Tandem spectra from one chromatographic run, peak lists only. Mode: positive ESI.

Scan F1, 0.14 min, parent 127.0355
127.0358 100
118.9693 2
117.9499 7
109.0237 39
108.9883 14
108.9588 2
99.9335 3
99.0421 1
95.0063 10
70.9783 5
60.9859 1
57.0666 3

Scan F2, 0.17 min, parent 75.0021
75.0021 100
65.9771 40

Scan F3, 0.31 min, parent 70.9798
70.9803 100
62.0276 2

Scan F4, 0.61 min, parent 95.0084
95.0086 100
92.9912 2
91.8791 2
76.9964 3
76.9665 7
75.0038 3
63.0024 11

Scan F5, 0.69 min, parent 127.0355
127.0352 100
112.9974 4
109.0630 1
109.0242 17
108.9870 10
95.0073 14
79.0131 1
71.9698 2
71.0490 4
70.9798 12

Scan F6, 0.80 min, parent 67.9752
67.9744 55
59.4666 15
59.3369 2
59.0102 2
58.9704 100
56.9639 10

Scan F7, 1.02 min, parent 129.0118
119.9496 3
110.9360 7
110.9220 22
106.8971 3
102.9496 5
101.9529 47
100.9554 41
97.0039 36
85.1069 2
85.0140 71
84.9599 53
83.0091 57
79.0133 17
76.9968 6
72.9354 17
68.9825 100
65.9830 12
56.9422 40

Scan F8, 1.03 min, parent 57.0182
55.0540 100
55.0031 17

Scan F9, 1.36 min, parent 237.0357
237.0333 100
233.9241 1
200.9242 2
161.0197 8
131.0104 15
104.9921 29
97.9772 1
62.9795 8

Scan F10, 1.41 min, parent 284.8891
266.9153 3
266.8855 19
225.0358 11
213.1018 3
207.0193 6
164.9309 100
121.0064 17

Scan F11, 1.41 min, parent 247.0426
247.0418 100
229.0329 62
187.1211 3
187.0564 41
104.1413 4
104.1077 68
82.9428 38
80.9472 36

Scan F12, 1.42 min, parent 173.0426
173.0414 74
154.9696 12
136.9298 32
122.9415 100
86.0490 33

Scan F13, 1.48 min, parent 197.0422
110.0715 4
98.9843 100
90.9770 3
80.9697 11
80.9475 63

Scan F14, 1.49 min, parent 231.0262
231.0295 100
212.9791 3
212.9528 13
212.9022 4
98.9814 9

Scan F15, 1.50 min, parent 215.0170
215.0157 100
188.2399 11
159.8264 10
136.9291 70
99.0902 13
99.0523 5

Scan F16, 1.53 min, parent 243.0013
243.0017 100
96.9239 2
80.9477 77

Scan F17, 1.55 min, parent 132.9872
132.9872 100
115.0356 8
114.9871 11
108.9411 5
101.0073 4
97.0267 4
88.9660 5
73.0855 2
68.9809 1
57.0343 8

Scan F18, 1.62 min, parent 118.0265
118.0259 100
90.9026 1
86.0228 3
72.0835 7

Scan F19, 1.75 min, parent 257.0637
257.0628 65
222.0602 5
221.2096 2
220.9114 11
210.9616 6
163.0416 4
140.8984 6
83.0225 40
82.9443 43
81.1058 4
80.9478 100

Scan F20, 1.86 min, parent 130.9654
130.9668 43
102.9425 2
84.9915 2
84.9608 100

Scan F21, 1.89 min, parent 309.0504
219.0193 27
218.9308 3
218.8638 2
210.9838 3
201.0090 6
175.0214 2
174.9933 7
174.0118 3
173.0124 100
146.9942 2
145.0187 14
135.0042 27
128.9863 70
110.9761 2
100.9915 25
80.9494 4

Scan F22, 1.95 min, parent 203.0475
182.9625 6
167.0140 21
164.9308 13
157.0348 56
139.0246 100
135.0034 7
131.0204 6
126.0885 6
113.0188 92
112.9778 5
112.0176 27
100.0725 11
94.9999 57
93.0151 6
85.0289 44
85.0146 44
82.9438 6
70.9477 2
67.0053 12
60.0828 16

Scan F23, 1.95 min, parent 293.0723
203.0422 11
202.9744 3
185.0293 13
175.9647 2
175.0463 7
167.0212 3
164.8305 8
157.0355 100
139.0248 34
135.0022 5
129.0396 8
114.8906 6
113.0095 6
94.9937 7
85.0135 2

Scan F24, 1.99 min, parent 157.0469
120.9513 27
114.9938 2
114.9670 78
94.9931 24
85.0121 53
79.0657 3
79.0206 8
67.0462 4
67.0019 100
61.0421 2
61.0116 67
60.9543 25

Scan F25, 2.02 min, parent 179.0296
179.0276 85
161.0147 11
142.9939 17
133.0858 2
133.0243 100
132.9320 19
128.9847 14
116.9916 58
115.0063 19
104.9800 16
101.0022 61
79.0237 40
71.0506 26
62.9813 58
60.9587 14
56.9659 31

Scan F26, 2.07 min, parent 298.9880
298.9876 100
280.9762 2
280.9472 2
280.9085 2
280.8659 2
278.9785 2
263.8965 1
263.0426 24
262.9834 4
261.0279 2
253.9944 1
252.9836 1
227.0418 4
179.0294 3
173.0174 1
164.9308 12

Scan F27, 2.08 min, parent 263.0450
250.8737 8
232.9225 6
226.9002 5
200.2500 2
194.9937 3
194.9700 16
173.0121 46
171.0350 9
164.9305 70
155.9968 3
155.0027 21
154.9013 2
145.0142 4
142.9477 38
141.9947 13
135.8968 3
131.0536 2
130.9675 19
127.0053 100
124.9368 12
62.9811 6

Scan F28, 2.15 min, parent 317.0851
317.0856 100
280.8803 9
270.9852 5
270.9218 2
262.8593 2
261.8097 3
260.8634 19
252.9837 3
244.9095 2
244.8669 2
244.8441 5
238.9550 9
237.8669 4
226.8840 3
222.8867 4
220.0116 3
219.0856 4
218.9887 3
205.0171 3
204.8744 2
198.9003 4
185.0416 4
181.8301 2
180.9515 7
164.9312 17
136.9327 13
95.0674 3
80.9471 20

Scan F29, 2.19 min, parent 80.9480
80.9478 100
62.9623 2

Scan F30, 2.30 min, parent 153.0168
153.0164 100
135.0227 7
134.9574 13
134.9410 9
134.8864 38
130.0125 4
126.9683 3
121.0087 13
120.9368 4
116.9730 3
101.1251 5
78.9502 3

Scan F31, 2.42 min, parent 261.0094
261.0066 21
243.0379 3
225.0193 19
206.9828 37
200.9846 19
180.9945 17
171.0130 55
167.9995 15
162.0885 26
156.9975 38
153.0027 43
144.9784 7
128.9995 25
127.0640 2
127.0246 97
125.0330 4
125.0061 48
116.1072 38
111.0286 8
109.0135 70
101.0092 100
100.0311 11
86.9921 20
83.0319 27
83.0105 5
82.9977 24
58.9634 4

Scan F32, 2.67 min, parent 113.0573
113.0591 5
95.0069 21
94.9647 33
94.9010 16
93.0418 3
92.9925 88
80.9185 28
76.9297 100
68.0501 7
63.0805 4
62.9837 8
58.9670 53

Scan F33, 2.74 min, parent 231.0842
213.1625 35
213.0622 69
213.0152 38
202.8966 41
198.9492 22
198.9302 35
195.1578 8
194.8722 4
185.0136 38
180.1380 2
167.0545 58
166.9622 61
152.9828 61
151.0376 6
150.9766 44
149.0191 22
142.9718 24
141.0182 19
140.9580 20
124.9888 20
114.0291 48
112.9928 23
98.9818 45
84.9604 100
82.9788 6

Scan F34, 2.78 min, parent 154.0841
154.0865 87
137.0191 74
136.0399 100
119.0447 10
118.9202 40
111.0644 45
111.0369 49
109.0637 52
108.0896 3
108.0444 89
92.9885 28
90.9787 52
82.0670 59
66.9839 7
59.0723 72

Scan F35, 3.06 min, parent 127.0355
107.0064 30
103.9322 25
95.0073 43
84.9571 51
83.0957 4
83.0489 100
80.9937 66
79.0137 75
76.9997 52
69.9490 24
62.9482 78
56.9938 25

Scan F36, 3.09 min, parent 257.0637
257.0634 100
241.8855 3
239.2012 1
239.0336 23
238.9754 17
238.9111 2
238.8862 2
227.7538 3
224.9996 6
224.9050 5
220.9724 4
220.8846 1
216.2165 1
213.8953 4
202.8782 1
82.9409 8
61.9291 1

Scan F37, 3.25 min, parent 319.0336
300.8773 4
280.9074 5
273.0312 46
255.0195 20
252.0450 17
236.1267 6
228.9109 8
222.0152 6
213.0089 53
211.0281 4
194.9948 8
176.9865 23
170.0223 5
169.0162 17
167.0178 4
167.0004 7
164.9258 14
152.9854 5
151.0080 17
149.9942 8
148.9897 7
124.9901 15
109.0134 10
99.0448 19
98.9752 100
84.9597 6
81.0319 13
69.0355 4

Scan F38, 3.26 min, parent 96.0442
96.0427 100
85.9642 30
84.9594 9
79.0416 51
68.9831 74
68.0483 42
57.0545 8

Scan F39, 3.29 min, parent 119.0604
119.0598 100
101.8840 1
101.0088 32
90.9886 2
90.9509 2
89.9375 2
86.9559 7
62.9832 2

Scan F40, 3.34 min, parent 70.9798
71.0483 44
70.9804 100

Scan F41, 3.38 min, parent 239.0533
239.0521 100
231.0362 1
230.9870 9
221.1837 2
220.9338 10
212.8759 6
206.9579 3
206.8857 9
188.0159 1
187.9544 9
139.0491 2
102.8928 1

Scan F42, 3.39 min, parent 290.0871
290.0875 100
284.9274 6
257.8688 5
254.9366 29
237.7744 15
236.8750 16
228.1598 25
226.1366 6
225.8370 3
225.8114 14
221.2617 5
220.9527 31
218.8412 13
212.0227 24
211.9590 45
209.8698 40
206.0320 25
198.9837 8
185.0116 24
183.1240 22
176.9200 3
176.8936 20
175.0991 25
158.0426 75
133.0719 14
129.0034 26
126.9450 13
81.0343 9

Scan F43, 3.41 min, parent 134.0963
134.0969 100
120.9521 7
118.9197 5
116.9316 36
102.0103 7
97.9913 7
93.0585 9
91.0520 3
88.9550 10
87.9546 5
84.9592 78
77.0388 9
71.0923 4
70.9774 4
69.9825 79
68.9837 8
66.9836 3
62.9819 5
58.9439 2
58.0198 11
56.9636 12
56.9427 12

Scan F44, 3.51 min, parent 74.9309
74.9309 100
65.9753 14
63.0139 1
63.0005 6
60.9868 9
56.9422 2
51.9881 2

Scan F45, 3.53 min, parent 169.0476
151.0974 17
151.0740 7
151.0369 7
140.9522 4
137.0887 4
136.9779 9
136.9314 100
125.0720 4
125.0587 5
119.0072 19
118.9233 47
109.1399 2
109.1218 2
108.0833 2
103.0132 3
88.9518 6
80.9933 10
56.9638 13

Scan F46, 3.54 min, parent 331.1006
331.1002 100
313.2081 2
296.0279 8
295.9969 6
285.0969 18
281.8220 5
278.8734 3
269.0557 5
253.0270 3
252.9317 2
252.0375 4
248.9571 2
248.8913 4
246.0454 3
237.0312 4
226.9347 3
220.8843 3
215.0514 12
204.8891 5
199.0265 3
169.0545 4
167.0013 3
164.9827 6
164.9262 9
148.9925 6
98.0951 4
95.0886 7
71.0870 15

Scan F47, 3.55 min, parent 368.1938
368.1934 100
351.9077 4
350.8987 6
350.0496 14
349.8882 7
349.0752 3
337.0648 2
337.0086 3
336.9012 6
335.8934 3
332.7942 4
331.8227 2
322.8325 4
312.0383 5
300.7863 6
269.0896 93
223.0602 4
215.9226 2
205.0142 4
169.1086 3
137.0451 26
100.1105 21
84.0137 8

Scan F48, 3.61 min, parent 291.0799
260.9825 3
253.9389 3
242.9701 5
229.9558 5
226.0086 3
225.0035 3
200.1077 6
169.0960 8
159.0271 100
138.9997 3
132.9615 11
129.0163 3
95.0506 5
60.9844 4
58.0643 7

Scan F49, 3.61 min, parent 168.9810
152.0636 2
151.0948 3
136.9322 48
133.0177 3
127.9723 5
122.9446 2
119.0068 2
118.9210 44
108.9712 5
103.0139 5
101.0058 7
95.0252 11
92.9903 5
88.9997 8
88.9677 4
87.9422 9
82.0659 6
68.9815 5
57.0545 2
56.9650 100

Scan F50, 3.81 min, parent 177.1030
177.1015 100
167.9330 5
160.9442 4
159.1047 6
159.0296 11
158.9472 2
148.9644 5
147.9676 8
144.9820 18
131.0676 8
130.9656 26
130.9038 7
85.0233 1
84.9593 23

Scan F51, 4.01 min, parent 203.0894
203.0909 100
178.9142 14
175.0887 9
171.0642 15
167.0293 26
166.9943 58
161.0786 31
157.0208 10
155.8989 9
153.9828 11
152.9800 91
152.9517 16
150.9393 25
144.0637 14
139.0076 18
136.9815 14
134.9443 9
134.9063 14
126.9692 10
125.0471 10
122.9680 39
102.9389 8
101.0073 29
97.0479 23
97.0361 9
84.9575 10
83.0202 11
77.0402 10

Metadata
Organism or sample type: Mus musculus
Acquired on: 6545 Q-TOF LC/MS
Treatment: LPS ARDS plus IL10 engineered EVs
Material: bronchoalveolar lavage fluid
Health: ARDS model
Latitude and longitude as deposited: 40.00 N, 83.02 W
Extract: chloroform-methanol-water (1:3:1)
Data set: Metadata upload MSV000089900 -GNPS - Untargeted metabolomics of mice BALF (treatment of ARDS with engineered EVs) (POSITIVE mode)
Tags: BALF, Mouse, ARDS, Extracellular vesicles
